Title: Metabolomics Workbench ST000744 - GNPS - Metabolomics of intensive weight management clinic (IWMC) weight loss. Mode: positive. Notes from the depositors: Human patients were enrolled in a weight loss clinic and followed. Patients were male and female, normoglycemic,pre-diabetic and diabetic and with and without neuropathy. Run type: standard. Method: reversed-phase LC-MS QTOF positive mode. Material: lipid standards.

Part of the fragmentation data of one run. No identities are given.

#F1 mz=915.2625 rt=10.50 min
mz <- c(609.8652, 610.8716, 611.8787, 612.8845, 613.8907, 614.8917)
intensity <- c(93, 955, 999, 612, 223, 34)

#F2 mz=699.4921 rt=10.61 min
mz <- c(429.2325, 579.5393, 601.5121, 697.2640, 699.4910)
intensity <- c(7, 143, 175, 8, 999)

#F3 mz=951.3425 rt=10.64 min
mz <- c(613.8907, 614.8950, 615.9012, 644.9459, 645.9485, 646.9520, 647.9528)
intensity <- c(241, 465, 24, 30, 470, 999, 42)

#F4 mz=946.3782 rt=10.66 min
mz <- c(608.8550, 609.8499, 609.8720, 609.8984, 610.8736, 611.8754, 612.8822, 613.8928, 640.9152, 641.9241, 642.9312, 643.9384, 644.9404, 645.9478, 946.3770)
intensity <- c(6, 12, 25, 5, 65, 55, 35, 11, 20, 116, 105, 91, 48, 24, 999)

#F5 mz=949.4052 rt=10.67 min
mz <- c(611.8779, 612.8860, 613.8910, 614.8905, 643.9337, 644.9390, 645.9453, 646.9543, 949.4013)
intensity <- c(9, 119, 73, 5, 21, 274, 151, 10, 999)

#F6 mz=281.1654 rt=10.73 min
mz <- c(65.0404, 93.0338, 121.0282, 122.0318, 123.0334, 149.0230, 150.0263, 151.0282, 205.0854, 206.0891, 207.0914, 281.1658)
intensity <- c(11, 10, 38, 38, 32, 558, 835, 999, 36, 76, 182, 254)

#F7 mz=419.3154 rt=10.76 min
mz <- c(57.0715, 59.0609, 71.0899, 85.0998, 127.1526, 141.0054, 149.0230, 167.0297, 226.9993, 254.9231, 275.1651, 301.1407, 316.9340, 358.8692, 358.9441, 358.9521, 358.9829, 400.9537, 401.2434, 419.3103)
intensity <- c(25, 78, 28, 62, 76, 40, 999, 65, 51, 27, 409, 530, 90, 32, 96, 159, 64, 67, 101, 625)

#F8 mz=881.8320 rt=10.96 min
mz <- c(579.5341, 580.5363, 593.5496, 594.5530, 607.5646, 608.5684, 881.8348)
intensity <- c(123, 246, 151, 337, 23, 55, 999)

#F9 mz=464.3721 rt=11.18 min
mz <- c(74.0980, 88.1125, 102.1252, 149.0212, 341.0206, 341.0466, 342.0235, 343.0180, 403.9653, 423.3342, 429.0865, 431.0912, 447.1162, 464.3733)
intensity <- c(549, 16, 8, 20, 10, 12, 6, 34, 9, 7, 24, 27, 37, 999)

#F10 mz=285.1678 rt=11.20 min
mz <- c(84.0833, 88.1134, 98.9743, 138.9635, 142.0821, 155.0320, 163.9688, 164.9902, 165.0040, 165.9665, 167.9873, 173.0432, 181.0135, 183.9531, 183.9761, 184.1052, 187.0035, 199.0252, 201.1221, 209.1373, 211.1441, 224.9577, 225.0058, 225.0405, 225.0577, 226.9977, 229.1068, 240.9768, 241.0688, 243.1530, 243.9305, 243.9636, 267.1449, 267.1757, 267.1918, 285.1686)
intensity <- c(8, 12, 12, 8, 15, 207, 7, 7, 28, 9, 9, 11, 137, 15, 21, 8, 15, 10, 16, 12, 18, 10, 17, 12, 23, 283, 135, 21, 15, 9, 9, 9, 18, 9, 23, 999)

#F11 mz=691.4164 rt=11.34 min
mz <- c(301.1406, 413.2654, 691.4147)
intensity <- c(317, 999, 389)

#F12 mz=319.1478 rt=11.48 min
mz <- c(80.9478, 88.1133, 98.9771, 104.9914, 154.9337, 196.9536, 199.0648, 199.9361, 200.0588, 202.0360, 214.8809, 214.9361, 214.9519, 218.1269, 240.9842, 256.2334, 257.9012, 258.8875, 258.9243, 258.9600, 258.9930, 259.0387, 259.1005, 259.1200, 260.1990, 260.9729, 260.9868, 263.1230, 274.9763, 277.9586, 284.1478, 300.9128, 301.1370, 302.1925, 303.1461, 319.1442)
intensity <- c(163, 328, 257, 331, 177, 218, 237, 219, 622, 184, 152, 303, 550, 191, 281, 414, 166, 333, 500, 229, 999, 166, 250, 458, 250, 188, 209, 545, 343, 647, 392, 224, 494, 180, 180, 786)

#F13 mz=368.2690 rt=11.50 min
mz <- c(88.0754, 88.1129, 89.1161, 90.1194, 102.1297, 151.1481, 199.9638, 226.9966, 238.9720, 247.9114, 266.9177, 281.1007, 286.1785, 301.1371, 302.1457, 307.9135, 307.9598, 323.3105, 323.3246, 323.9507, 349.9607, 350.2386, 351.2168, 351.2350, 351.2472, 368.2650)
intensity <- c(15, 999, 468, 71, 23, 12, 56, 12, 12, 14, 11, 17, 11, 11, 20, 17, 11, 48, 11, 16, 10, 24, 12, 17, 27, 868)

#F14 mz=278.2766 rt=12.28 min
mz <- c(98.9760, 121.0288, 149.0233, 158.0122, 205.0863, 218.0696)
intensity <- c(88, 38, 999, 182, 242, 28)
